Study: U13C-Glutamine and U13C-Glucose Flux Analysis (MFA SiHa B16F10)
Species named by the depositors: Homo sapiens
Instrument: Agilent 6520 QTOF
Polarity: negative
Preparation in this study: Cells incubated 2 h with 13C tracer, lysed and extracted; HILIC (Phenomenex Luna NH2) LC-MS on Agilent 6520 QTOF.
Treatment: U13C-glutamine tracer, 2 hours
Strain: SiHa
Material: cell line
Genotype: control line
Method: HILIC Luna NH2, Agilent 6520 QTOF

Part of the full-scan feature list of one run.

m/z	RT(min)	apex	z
316.116	6.54	2.9e4	-
217.030	6.54	4.5e3	-
318.098	6.55	8.7e3	-
154.946	6.59	1.3e4	-
256.095	6.60	3.5e3	-
171.006	6.64	1.1e4	-
792.573	6.64	7.0e3	1
242.079	6.67	1.9e4	-
130.052	6.69	5.5e3	-
207.068	6.77	1.5e4	-
360.128	6.80	9.4e3	-
371.058	6.92	2.6e4	1
818.590	6.92	2.0e4	1
574.481	6.94	5.0e3	-
716.523	6.94	4.6e3	1
437.168	6.95	1.9e4	1
271.097	6.97	5.3e3	-
345.136	7.00	3.3e3	-
247.041	7.02	3.6e3	-
572.480	7.04	9.8e3	1
766.537	7.05	4.2e3	1
939.644	7.12	3.5e3	1
742.538	7.14	8.2e3	1
392.137	7.17	5.0e3	-
406.154	7.19	4.6e3	-
202.048	7.22	5.4e3	-
193.053	7.22	3.4e3	-
844.606	7.39	8.6e3	1
835.531	7.39	5.1e3	-
808.512	7.39	3.6e3	-
383.120	7.40	6.2e3	-
834.529	7.45	9.8e3	-
192.065	7.52	5.2e3	-
448.304	7.57	4.3e3	1
381.108	7.60	5.9e3	1
784.513	7.60	4.6e3	1
758.496	7.64	1.6e4	1
836.542	7.65	7.2e3	-
810.527	7.67	6.9e3	1
837.547	7.70	3.7e3	-
163.038	7.77	7.7e3	-
732.480	7.79	6.5e3	1
152.000	7.85	4.1e3	-
327.061	7.87	6.1e3	-
146.026	7.89	3.4e3	-
180.065	7.90	2.7e5	1
786.528	7.90	4.8e4	1
760.512	7.95	3.9e4	1
812.543	7.97	8.2e3	1
353.132	8.00	4.8e3	-
176.043	8.02	5.1e3	-
190.052	8.04	6.3e3	-
166.016	8.07	8.2e3	-
178.048	8.12	2.0e4	-
271.002	8.17	8.7e3	-
249.021	8.17	5.9e3	-
124.006	8.19	1.9e5	1
283.262	8.20	3.6e3	-
291.115	8.25	4.5e3	-
297.073	8.30	1.0e4	-
323.145	8.37	8.6e3	-
249.029	8.39	3.9e3	-
74.024	8.97	7.4e3	-
789.547	9.00	1.4e4	1
814.558	9.00	4.6e3	1
118.049	9.02	5.3e4	-
780.566	9.02	6.0e3	-
788.544	9.07	3.0e4	-
127.050	9.39	4.9e3	-
208.036	9.42	9.0e3	-
114.056	9.44	5.2e3	-
132.067	9.47	4.7e4	-
149.074	9.47	2.2e4	-
133.051	9.47	1.7e4	-
151.076	9.49	7.0e3	-
152.081	9.49	5.1e3	-
150.077	9.50	6.8e5	-
145.060	9.52	6.3e4	1
148.070	9.54	4.3e3	-
367.242	9.57	3.7e3	-
210.033	9.57	3.6e3	-
261.055	9.62	4.7e3	-
325.029	9.62	4.0e3	-
247.039	9.64	1.7e4	1
441.131	9.65	7.7e3	1
274.050	9.65	3.4e3	-
215.033	9.67	7.7e3	-
258.920	9.67	4.3e3	-
955.972	9.69	3.5e4	1
345.089	9.69	4.1e3	-
215.066	9.70	6.4e3	-
216.067	9.72	1.9e4	-
277.073	9.72	4.9e3	-
298.989	9.74	9.3e3	-
309.081	9.74	6.1e3	-
203.055	9.74	4.5e3	-
202.052	9.75	4.9e4	1
201.057	9.75	1.3e4	-
263.161	9.75	4.2e3	-
300.033	9.75	4.1e3	-
